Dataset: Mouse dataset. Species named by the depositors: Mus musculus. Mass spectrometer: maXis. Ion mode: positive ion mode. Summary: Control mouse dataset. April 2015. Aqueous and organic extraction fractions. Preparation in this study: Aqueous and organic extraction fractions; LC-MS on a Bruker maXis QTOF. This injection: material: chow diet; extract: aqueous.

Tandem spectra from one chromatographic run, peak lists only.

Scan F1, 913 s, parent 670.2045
409.7670[216]
436.9558[166]
534.3775[166]
539.3436[166]
582.3011[196]
599.9868[166]
652.6975[170]
655.4438[166]
655.6898[166]
656.2130[177]
666.7018[670]
666.9487[748]
667.1912[968]
667.4609[439]
667.7008[233]
668.1062[231]
668.1932[168]
670.2028[999]

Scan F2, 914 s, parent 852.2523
137.1092[117]
569.3875[201]
714.5105[119]
728.7208[124]
737.6124[129]
780.4645[127]
783.5979[129]
783.8810[140]
790.7676[119]
798.2097[255]
798.5590[148]
798.8854[176]
799.2346[119]
799.5529[229]
806.2670[124]
832.5656[229]
847.9207[173]
852.2475[999]

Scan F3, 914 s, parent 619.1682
186.1200[203]
228.0018[212]
292.9274[253]
331.9574[343]
351.9601[234]
393.9727[253]
415.9790[253]
455.9838[353]
475.9953[387]
477.9874[443]
540.0064[999]
541.0061[281]
558.0173[384]
615.6515[240]
615.8658[219]
616.1614[250]
617.4238[269]
619.1660[549]

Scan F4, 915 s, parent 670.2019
328.8424[181]
351.2224[155]
467.8060[208]
483.3302[162]
496.8428[151]
542.0187[149]
627.4124[206]
654.6360[155]
655.4472[419]
655.6922[202]
655.8908[170]
655.9359[232]
666.6923[753]
666.9523[665]
667.1938[385]
667.4534[410]
667.7147[285]
670.2018[999]

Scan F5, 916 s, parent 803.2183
117.0898[34]
389.2575[56]
409.7704[34]
438.2721[28]
496.3277[30]
496.8262[27]
554.8746[33]
583.3748[29]
783.5380[38]
783.7913[48]
783.8654[82]
784.2114[49]
784.8614[34]
787.0103[52]
799.8782[33]
800.2243[30]
801.5456[28]
803.2209[999]

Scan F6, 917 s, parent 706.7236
316.1898[159]
343.8681[125]
558.0081[125]
666.4494[195]
688.7013[212]
691.9683[214]
692.2118[278]
692.4810[225]
692.7173[166]
702.9697[129]
703.2159[584]
703.3480[129]
703.4761[685]
703.7184[344]
703.9809[581]
704.2077[169]
704.4808[208]
706.7244[999]

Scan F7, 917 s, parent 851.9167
381.7330[123]
525.3607[110]
612.9195[107]
699.4647[108]
703.1919[121]
728.4829[124]
750.4910[126]
754.4731[118]
776.5203[108]
784.2204[138]
798.2015[164]
798.5587[141]
803.2426[105]
804.5991[129]
809.3010[130]
832.2719[127]
847.9270[139]
851.9140[999]

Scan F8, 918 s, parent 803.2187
157.0963[23]
380.7388[22]
409.7787[37]
467.8057[26]
496.3348[38]
563.3663[27]
621.4056[36]
717.4775[28]
727.4572[23]
765.5210[35]
783.5368[47]
783.8750[72]
784.2057[29]
784.5361[39]
795.5357[32]
799.5527[29]
801.5169[27]
803.2163[999]

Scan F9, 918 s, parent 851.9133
185.1137[84]
186.1196[73]
424.2889[79]
628.4136[82]
670.4434[89]
717.9658[77]
765.2808[77]
784.1813[130]
793.5219[75]
798.5413[115]
798.8750[122]
802.8724[79]
817.8804[73]
818.4839[73]
827.5220[74]
832.5638[182]
849.3568[72]
851.9169[999]

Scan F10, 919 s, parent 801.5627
438.2867[215]
487.3323[226]
496.3333[251]
496.8288[220]
525.3557[301]
554.3759[201]
583.3923[419]
583.8990[236]
613.4221[220]
641.4628[189]
679.4751[185]
745.1781[195]
783.5312[215]
798.2142[497]
798.5471[999]
798.8783[522]
799.2193[307]
799.5396[216]

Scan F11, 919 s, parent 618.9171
135.0103[519]
141.0592[557]
157.0988[504]
174.0730[496]
175.1301[458]
182.0799[458]
255.0134[526]
274.9362[504]
352.9507[488]
363.2320[504]
455.9868[710]
476.0024[778]
477.9933[877]
482.8219[511]
540.0042[999]
558.0277[725]
615.6818[511]
616.1312[542]

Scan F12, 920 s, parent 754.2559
364.2155[186]
371.2454[174]
461.2999[172]
710.7217[172]
714.2380[176]
717.4866[176]
739.7522[362]
740.0035[220]
742.9290[181]
750.5133[254]
750.7512[254]
751.0001[321]
751.2422[247]
751.3035[170]
751.4984[644]
751.7618[316]
751.8848[167]
754.2540[999]

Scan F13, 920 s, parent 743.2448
99.0791[159]
239.1300[177]
389.2515[195]
553.8745[169]
710.8596[159]
728.4772[320]
728.7361[254]
729.2289[203]
739.4994[240]
739.7447[531]
739.8456[175]
739.9930[556]
740.2477[452]
740.3423[218]
740.4961[543]
740.7481[161]
741.4257[191]
743.2457[999]

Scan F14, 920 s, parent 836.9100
175.1356[219]
325.2142[228]
402.2548[239]
612.3831[204]
630.6564[233]
692.4666[420]
754.4924[337]
783.5377[564]
783.8668[600]
784.2083[432]
784.8822[236]
787.7586[204]
812.8768[222]
818.2309[316]
832.6141[296]
832.8807[497]
833.2369[319]
836.9023[999]

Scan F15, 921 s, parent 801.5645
186.1254[317]
380.2549[288]
438.2898[460]
467.3104[279]
467.8040[282]
737.5130[320]
783.5245[368]
783.8882[311]
795.5269[382]
797.9769[391]
798.2153[638]
798.2888[403]
798.5449[925]
798.7868[332]
798.8727[999]
799.0190[311]
799.2096[688]
799.5459[563]

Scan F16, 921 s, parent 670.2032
365.1049[52]
434.9362[47]
438.2824[46]
447.2962[46]
527.3887[46]
533.3468[58]
554.8682[54]
621.4095[49]
655.6869[77]
666.7002[108]
666.9525[116]
667.1645[54]
667.2012[58]
667.4431[100]
667.7931[65]
668.0865[52]
668.4545[55]
670.2048[999]

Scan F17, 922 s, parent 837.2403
223.8018[76]
351.7259[75]
496.8327[69]
670.4238[79]
690.6612[76]
693.1950[72]
783.5386[367]
783.8673[245]
784.1973[195]
784.5369[101]
784.8975[72]
799.0098[68]
806.7300[69]
817.5596[84]
817.8989[253]
824.0525[81]
835.5349[72]
837.2427[999]

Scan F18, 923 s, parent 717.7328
233.8110[53]
409.2598[63]
438.2823[65]
439.9435[61]
496.3275[53]
500.8741[63]
620.4422[58]
634.4556[53]
697.1723[55]
702.9791[64]
703.2081[89]
703.9835[76]
713.9711[82]
714.2201[143]
714.4803[89]
714.7242[100]
715.0371[79]
717.7324[999]

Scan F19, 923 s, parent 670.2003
165.0986[51]
223.1383[50]
234.1520[63]
257.8309[50]
351.7220[78]
409.2660[53]
415.9229[53]
438.3069[80]
489.3119[50]
504.3212[51]
562.3690[96]
626.8487[61]
655.9091[63]
666.9523[93]
667.2003[101]
667.6692[53]
667.9316[57]
670.1997[999]

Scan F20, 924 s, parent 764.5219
347.2202[133]
366.9019[129]
398.9072[146]
555.8669[138]
679.4695[140]
705.8170[131]
724.2890[136]
729.7949[154]
732.2486[131]
743.5367[144]
759.5115[204]
761.4980[350]
761.7521[315]
762.0099[521]
762.2637[202]
762.3389[150]
762.4975[142]
764.5276[999]

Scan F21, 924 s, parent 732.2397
681.6992[144]
692.2208[199]
692.6906[260]
714.3289[151]
714.9833[152]
717.4686[423]
717.7231[219]
717.9818[318]
718.2353[377]
719.8795[160]
728.4949[370]
728.7429[379]
728.9875[999]
729.2449[283]
729.4919[332]
729.7698[416]
729.9982[201]
732.2424[488]

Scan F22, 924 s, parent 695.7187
463.3096[137]
484.3128[137]
497.3216[160]
655.7155[135]
663.4130[137]
677.7143[132]
680.9564[210]
681.1329[146]
681.7054[208]
691.9683[208]
692.2144[586]
692.4579[645]
692.7158[690]
692.9734[474]
693.2043[184]
693.4745[142]
693.5563[205]
695.7145[999]

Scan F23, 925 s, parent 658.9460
186.1253[210]
221.0710[246]
308.8300[225]
366.2313[225]
380.2301[228]
391.6504[231]
415.2656[219]
434.2805[213]
533.3285[225]
641.1807[343]
655.6984[383]
655.9382[838]
656.1895[911]
656.1960[449]
656.2768[216]
656.4372[389]
656.7064[228]
658.9487[999]

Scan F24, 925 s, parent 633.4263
100.0841[150]
137.1044[158]
151.0762[158]
177.0186[166]
210.9219[169]
337.0199[142]
467.2978[161]
496.8513[148]
518.6814[161]
547.3397[183]
585.5323[175]
593.0353[172]
630.1658[365]
630.4290[164]
630.6558[322]
630.9331[185]
631.4429[196]
633.4221[999]

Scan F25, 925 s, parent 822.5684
371.2454[110]
438.8005[103]
554.8679[99]
728.9994[105]
730.6984[99]
730.8760[106]
757.7136[105]
765.7772[99]
779.7651[108]
780.5248[108]
802.5238[110]
802.8831[333]
803.2179[382]
803.5464[319]
803.8940[329]
819.2090[116]
819.6733[108]
822.5658[999]

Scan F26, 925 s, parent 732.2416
117.0899[154]
244.1682[217]
495.8093[154]
533.3423[152]
671.9394[214]
692.4589[184]
712.5374[174]
717.4742[274]
717.7302[313]
717.8575[172]
717.9749[270]
718.4805[208]
728.7390[380]
728.9844[485]
729.2410[819]
729.4888[562]
729.7345[264]
732.2394[999]

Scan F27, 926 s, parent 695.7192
396.9225[145]
453.2991[131]
496.8248[119]
518.3464[106]
554.8777[106]
563.3815[108]
597.4884[109]
654.8601[106]
677.7460[108]
681.1930[159]
681.4476[159]
691.9858[142]
692.2111[409]
692.4728[339]
692.7195[429]
692.9724[274]
693.4174[138]
695.7201[999]

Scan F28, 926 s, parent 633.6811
206.1484[335]
226.9481[339]
289.1586[275]
292.2227[289]
306.1709[270]
419.7473[298]
447.2921[330]
547.3649[321]
554.3739[353]
564.3881[270]
567.0532[348]
574.4086[289]
586.3856[270]
612.3885[330]
619.6796[325]
627.4174[298]
630.3071[289]
633.6772[999]

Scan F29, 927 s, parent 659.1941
108.0828[72]
182.1340[71]
195.1435[72]
255.1569[69]
388.2355[82]
435.9414[68]
466.8509[88]
470.3017[71]
481.3196[78]
484.3064[71]
503.3407[73]
593.3848[69]
605.4045[82]
648.1648[79]
655.6926[168]
655.9377[197]
656.1956[96]
659.1992[999]

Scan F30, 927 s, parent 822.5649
313.2116[70]
716.4424[61]
732.4862[79]
764.1760[65]
764.5260[84]
764.8392[88]
780.2788[86]
793.2487[66]
795.5526[90]
802.2905[64]
802.8831[203]
803.2136[340]
803.5500[149]
803.8947[135]
804.2969[62]
818.5858[82]
819.2236[100]
822.5654[999]

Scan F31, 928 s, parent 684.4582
381.2437[111]
392.2375[115]
513.0042[108]
591.9018[150]
667.4227[121]
669.9533[180]
670.2010[177]
670.6914[185]
670.9803[152]
680.9572[286]
681.2054[858]
681.4623[999]
681.7187[323]
681.9633[602]
682.0406[148]
682.2156[423]
682.9262[114]
684.4609[525]

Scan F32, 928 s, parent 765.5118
329.6909[144]
371.2301[150]
447.2877[189]
554.3712[166]
681.2578[144]
696.4632[144]
706.1503[162]
721.9772[214]
725.8915[144]
728.9780[150]
729.4886[154]
737.0011[156]
738.4336[148]
741.1727[144]
761.6907[148]
762.0863[166]
762.7402[160]
765.5035[999]

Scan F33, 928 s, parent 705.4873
157.1115[236]
348.2112[252]
375.8768[271]
403.2598[255]
415.9401[255]
454.9726[249]
519.3389[354]
526.3489[358]
668.4099[249]
675.2556[271]
688.1454[265]
692.4578[271]
702.9692[581]
703.2196[999]
703.3948[297]
703.4784[922]
703.7188[306]
703.9821[259]

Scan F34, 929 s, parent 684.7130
244.1615[139]
382.9008[159]
405.2524[172]
669.9327[168]
670.1998[153]
670.4548[147]
670.7069[182]
677.5122[159]
680.9481[257]
681.2065[803]
681.3303[155]
681.4573[725]
681.7108[633]
681.9579[268]
682.2140[180]
682.4529[172]
682.5934[135]
684.7121[999]

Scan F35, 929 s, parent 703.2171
287.1685[349]
351.2407[262]
404.2394[239]
412.2577[249]
438.7880[268]
459.9785[294]
516.3452[236]
522.7005[281]
551.0164[236]
678.2014[236]
685.1675[255]
685.4583[246]
697.8871[284]
698.9654[242]
700.2159[330]
700.4675[271]
701.4669[246]
703.2200[999]

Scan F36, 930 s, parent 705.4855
434.9402[257]
467.3120[411]
469.3005[261]
490.3382[287]
543.9985[268]
635.4106[253]
647.3791[301]
677.2170[345]
685.2089[253]
685.4926[279]
692.4636[242]
692.6656[272]
702.5043[349]
702.9720[441]
703.4733[999]
703.7119[588]
703.9294[330]
703.9646[426]

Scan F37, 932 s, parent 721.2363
503.9783[130]
525.3462[132]
547.3730[129]
627.4559[149]
678.4285[134]
702.9572[129]
706.4712[139]
706.7241[177]
706.9559[230]
707.7239[182]
717.4772[194]
717.7318[719]
717.9785[775]
718.2325[626]
718.4744[159]
718.7323[169]
719.2388[217]
721.2335[999]

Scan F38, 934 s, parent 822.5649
381.7482[38]
409.2632[48]
438.2870[50]
467.2956[72]
467.8109[40]
490.9809[39]
738.5131[44]
766.2766[39]
776.7469[39]
798.5389[48]
802.8889[83]
803.2207[49]
803.5601[61]
803.8817[89]
818.5617[42]
818.6141[43]
819.2463[79]
822.5638[999]

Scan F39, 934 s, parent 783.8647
215.1393[123]
378.3185[111]
437.7788[123]
467.2909[111]
479.9831[118]
496.8407[111]
498.3509[111]
583.3872[128]
699.9456[116]
740.0066[128]
742.9927[126]
743.4768[121]
765.0130[137]
765.2801[119]
768.7640[152]
769.0023[387]
779.8016[210]
783.8695[999]

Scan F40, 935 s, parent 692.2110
175.1317[165]
223.8103[161]
381.2393[187]
391.2337[172]
409.2653[153]
446.2855[176]
462.7348[163]
467.3270[255]
467.8133[193]
525.8406[216]
526.6564[155]
553.8594[155]
554.3841[180]
584.3647[168]
634.4443[182]
662.0898[163]
678.9518[155]
692.2107[999]

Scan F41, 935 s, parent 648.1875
191.0224[176]
349.1953[204]
366.9203[213]
373.2221[179]
390.9292[200]
439.2792[204]
496.0122[185]
505.3461[188]
511.3545[182]
524.3434[179]
605.3893[182]
609.5091[182]
644.5921[191]
644.6708[595]
645.1969[358]
645.4357[182]
645.6771[265]
648.1929[999]

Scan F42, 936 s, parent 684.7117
350.2072[46]
438.2844[112]
467.3495[54]
475.2865[49]
554.3618[77]
583.4093[47]
666.9548[75]
670.2096[51]
670.4509[82]
673.2401[46]
677.2947[47]
680.5513[48]
681.2137[103]
681.4503[132]
681.7118[69]
681.9565[92]
682.9625[70]
684.7115[999]

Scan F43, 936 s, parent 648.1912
107.9669[91]
151.0737[106]
193.1605[101]
313.1963[108]
438.2796[168]
467.3228[109]
479.6615[101]
583.3812[96]
605.3998[112]
607.4288[114]
614.3992[93]
619.5453[108]
644.6822[101]
644.7026[104]
645.1580[114]
645.2054[111]
645.4437[119]
648.1934[999]

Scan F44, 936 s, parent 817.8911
380.2445[463]
408.7778[317]
409.2778[288]
438.2868[503]
438.7957[288]
496.3279[329]
525.3495[739]
574.8927[300]
582.3726[349]
583.4005[370]
679.4464[463]
732.7873[325]
740.0195[333]
743.5049[292]
779.5244[300]
793.5732[296]
816.0382[682]
817.8923[999]

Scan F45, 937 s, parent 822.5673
350.2123[36]
409.2600[28]
439.3180[25]
467.3160[24]
468.3199[29]
525.8510[29]
554.3605[28]
563.3788[26]
717.4927[28]
779.7684[27]
795.5300[31]
798.5321[48]
802.8858[25]
803.2173[45]
803.5496[47]
803.8667[29]
818.8727[25]
822.5664[999]

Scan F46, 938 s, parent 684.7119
397.2614[63]
446.3036[87]
467.2924[76]
611.9159[76]
640.4457[57]
650.7413[58]
666.6932[67]
667.9426[60]
669.7183[65]
669.9481[67]
670.1918[100]
680.7856[61]
681.2089[117]
681.4567[133]
681.7084[97]
681.8557[61]
681.9565[113]
684.7134[999]

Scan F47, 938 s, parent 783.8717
371.7559[122]
407.9215[115]
445.2573[125]
465.9354[110]
621.4198[139]
659.4519[117]
684.7118[168]
743.0090[115]
743.7604[139]
759.5177[124]
764.8914[124]
765.2107[119]
769.0016[132]
769.2657[117]
780.0177[180]
780.2803[180]
780.3572[130]
783.8713[999]

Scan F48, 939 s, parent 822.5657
215.1437[36]
409.2552[31]
409.7639[34]
468.2961[31]
496.3179[33]
496.8227[35]
525.8597[35]
554.3739[29]
582.3866[36]
612.9147[30]
679.4315[32]
684.7055[32]
731.9950[30]
802.8763[60]
803.2193[78]
803.5483[49]
819.2416[29]
822.5627[999]

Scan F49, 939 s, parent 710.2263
372.8997[160]
373.7226[139]
484.3013[154]
505.3423[152]
562.0351[166]
651.3903[141]
693.4929[177]
695.4697[304]
696.7094[148]
696.8986[232]
701.1607[156]
706.4755[242]
706.7233[438]
706.9749[291]
707.2310[548]
707.4717[185]
707.7268[264]
710.2289[999]

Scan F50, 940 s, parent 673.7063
175.1328[244]
195.8026[176]
337.2207[156]
371.9011[187]
445.9581[158]
493.3304[154]
633.1123[151]
659.4551[241]
669.6605[198]
669.9579[202]
670.1948[500]
670.3560[160]
670.4517[279]
670.7072[468]
670.9423[459]
671.1795[187]
671.4409[419]
673.7089[999]

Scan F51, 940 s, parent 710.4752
445.9665[118]
468.3004[114]
474.3277[118]
475.2978[119]
550.6843[125]
566.0196[116]
605.3992[116]
672.2123[174]
687.1344[116]
695.7231[166]
695.9802[163]
696.2174[188]
706.7207[395]
706.8055[116]
706.9669[290]
707.2237[202]
707.4765[480]
710.4785[999]

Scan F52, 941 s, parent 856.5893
187.1284[133]
237.1522[131]
295.2169[120]
431.2676[280]
460.3004[120]
497.2990[123]
717.9487[135]
769.0128[133]
803.2111[144]
803.5525[289]
803.8730[125]
816.2969[120]
817.0455[181]
836.9058[177]
837.2648[138]
851.7077[170]
852.5676[175]
856.5936[999]

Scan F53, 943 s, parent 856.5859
188.0991[85]
431.7999[96]
460.3159[104]
685.4616[114]
696.6892[95]
706.7507[127]
710.2181[85]
737.5076[105]
743.4883[91]
746.4433[90]
768.5392[85]
788.1221[95]
802.8719[146]
803.2340[238]
836.9158[140]
837.5707[155]
838.3100[90]
856.5826[999]

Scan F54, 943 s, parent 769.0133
157.1016[123]
446.2950[140]
609.0734[116]
648.4635[129]
669.2648[116]
670.9443[132]
684.9643[130]
685.2115[147]
695.8805[125]
698.9938[125]
721.2235[132]
732.4752[138]
732.7337[123]
754.4797[136]
764.9957[125]
765.2962[132]
766.0033[123]
769.0202[999]

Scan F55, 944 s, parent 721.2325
459.9700[66]
461.7773[67]
469.3006[79]
495.0475[67]
612.9153[75]
681.4396[67]
682.5674[68]
688.1058[78]
689.8192[75]
691.4668[65]
703.7619[71]
707.2159[98]
717.7338[150]
717.9763[179]
718.2323[247]
719.2258[64]
719.4854[101]
721.2379[999]

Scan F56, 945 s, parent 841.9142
108.0807[72]
174.0732[100]
409.2649[89]
467.2979[76]
641.9420[87]
695.7333[75]
743.4989[80]
784.1664[71]
798.2785[72]
822.2382[214]
822.5525[78]
822.8904[171]
823.4803[72]
827.0880[69]
837.9150[274]
838.2296[134]
839.6126[78]
841.9148[999]

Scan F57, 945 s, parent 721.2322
380.2451[70]
395.2565[70]
396.9296[69]
424.2627[68]
432.7592[77]
439.2962[69]
612.4070[121]
622.3664[67]
670.9432[69]
682.6964[66]
684.7208[73]
700.4491[77]
706.4662[72]
706.9470[69]
717.6919[69]
717.7415[92]
717.8857[89]
721.2343[999]

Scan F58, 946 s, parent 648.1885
135.0056[77]
233.1356[73]
322.1881[80]
351.2328[77]
371.2380[77]
433.2669[102]
437.7667[73]
438.2825[79]
463.3004[74]
516.8512[84]
525.3240[75]
553.8551[75]
576.5753[84]
633.9185[86]
644.6791[201]
645.1665[86]
645.4570[116]
648.1843[999]

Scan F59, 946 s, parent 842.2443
157.1213[146]
467.8125[152]
480.9563[160]
584.4005[165]
674.2211[136]
688.7889[140]
716.2495[158]
746.1376[179]
746.5291[156]
757.5018[166]
776.7475[136]
805.7849[154]
817.5479[166]
822.2339[224]
822.5481[372]
822.9016[224]
823.2658[218]
842.2510[999]

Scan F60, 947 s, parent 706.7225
175.1405[306]
209.1275[199]
409.2654[294]
431.2765[267]
436.2894[194]
531.1374[224]
547.8669[179]
554.3616[259]
554.8725[259]
561.3788[189]
576.3452[207]
585.0402[187]
667.7967[202]
677.8892[202]
693.5289[179]
703.2072[179]
703.4648[194]
706.7217[999]

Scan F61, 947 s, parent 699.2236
350.7367[197]
460.3088[297]
475.2929[181]
504.3161[167]
679.8701[199]
684.4534[679]
684.6971[357]
685.4585[172]
695.4626[183]
695.7184[848]
695.9645[644]
696.2182[533]
696.4687[415]
696.7082[320]
696.8128[174]
696.9608[172]
697.0064[172]
699.2203[999]

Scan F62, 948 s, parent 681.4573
197.1150[412]
396.2516[412]
409.2665[514]
420.1255[389]
467.3110[508]
489.8042[429]
496.3468[401]
496.8213[389]
504.3132[599]
504.8184[384]
511.3397[525]
517.6611[384]
524.3571[423]
656.9634[457]
662.4638[677]
666.8405[440]
678.2313[407]
681.4485[999]

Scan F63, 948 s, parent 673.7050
416.2832[122]
435.9441[80]
458.8085[81]
467.2955[80]
482.8212[82]
502.3190[88]
518.3302[113]
583.3561[83]
598.4062[126]
598.8931[83]
649.6633[91]
656.3561[84]
658.9361[134]
662.6445[89]
669.9630[84]
670.4594[101]
670.9788[89]
673.6993[999]

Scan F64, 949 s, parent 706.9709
267.1356[217]
371.7162[198]
459.8621[181]
469.9721[179]
494.3290[179]
496.3267[236]
511.3395[256]
511.8362[208]
572.0193[183]
642.9290[208]
674.7471[198]
684.7459[220]
700.4640[208]
702.9630[210]
703.2110[193]
704.2088[191]
705.4659[215]
706.9720[999]

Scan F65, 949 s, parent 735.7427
256.9107[135]
525.3325[152]
525.8572[145]
695.9727[319]
720.9895[182]
721.2404[380]
721.4688[223]
722.2392[198]
728.1370[150]
730.1264[148]
731.9856[266]
732.2436[145]
732.4116[167]
732.4896[387]
732.7426[351]
732.9969[249]
734.0790[133]
735.7439[999]

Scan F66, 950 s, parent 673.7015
157.1087[67]
331.2036[74]
377.2316[70]
380.2372[65]
406.2460[66]
482.3039[65]
497.3074[80]
518.3224[85]
573.2962[67]
641.2048[69]
642.9901[68]
659.4553[71]
669.0420[67]
669.9329[69]
670.2021[66]
670.4287[73]
671.6019[74]
673.7023[999]

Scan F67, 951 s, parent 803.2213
485.3043[360]
505.3149[340]
510.3200[385]
538.6863[355]
582.0594[416]
645.0861[360]
667.5756[345]
710.2280[350]
735.7391[360]
746.9855[355]
755.0084[416]
757.5107[365]
783.2617[335]
783.7684[345]
784.7605[370]
787.4333[436]
799.0363[406]
803.2155[999]

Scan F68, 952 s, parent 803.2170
342.2360[136]
351.2151[128]
583.8873[116]
683.9729[120]
721.2366[143]
721.4862[135]
746.7704[111]
759.0020[131]
761.2744[115]
761.7425[115]
768.9980[111]
769.3624[115]
783.2696[133]
783.3643[153]
783.7654[125]
801.4823[123]
801.5390[168]
803.2156[999]

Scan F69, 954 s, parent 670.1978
197.1196[301]
357.9040[400]
395.7447[607]
406.9331[338]
408.2550[643]
409.9417[351]
450.0405[301]
467.8071[446]
468.2924[310]
525.3506[486]
590.9001[297]
597.8726[297]
613.1125[324]
633.4436[310]
656.2255[405]
663.6286[333]
667.8087[310]
670.1998[999]

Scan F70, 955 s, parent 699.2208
111.0409[54]
179.1166[54]
397.2672[52]
431.7914[54]
467.8116[55]
566.3657[55]
576.3841[58]
591.8919[53]
641.7200[57]
684.9527[92]
695.4459[56]
695.7115[89]
695.7219[83]
695.9719[115]
696.2238[95]
696.4721[112]
696.7142[72]
699.2200[999]

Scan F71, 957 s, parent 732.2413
314.6911[135]
353.7177[124]
421.2628[190]
446.2859[194]
451.3032[143]
467.3147[246]
496.3231[140]
547.8593[138]
692.2362[136]
692.4444[133]
693.4719[126]
713.9347[126]
713.9825[135]
716.4948[136]
718.0139[152]
728.7186[166]
729.0095[147]
732.2421[999]

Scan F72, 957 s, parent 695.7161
186.1251[219]
352.2108[210]
389.2576[177]
402.2619[205]
405.2401[214]
415.9457[285]
422.2703[181]
447.2966[203]
466.3084[198]
496.3244[240]
512.7016[198]
545.3662[181]
554.8721[247]
612.4018[214]
674.2054[186]
692.4383[266]
692.4813[229]
695.7208[999]

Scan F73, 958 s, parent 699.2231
233.8168[53]
385.9128[54]
431.2809[79]
438.2909[75]
466.3126[55]
524.3438[52]
537.3433[53]
634.6303[54]
672.1037[55]
678.9628[52]
684.7256[76]
695.3860[54]
695.4495[74]
695.7137[93]
695.8427[55]
696.4753[65]
696.9684[69]
699.2227[999]

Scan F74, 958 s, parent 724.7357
281.8574[175]
415.9346[173]
430.9395[171]
577.8947[164]
685.0093[162]
691.4502[207]
709.9514[225]
710.2318[281]
710.5059[227]
710.7322[167]
720.9732[310]
721.2306[493]
721.4863[999]
721.7299[439]
721.9769[353]
722.2375[292]
722.4827[173]
724.7357[999]
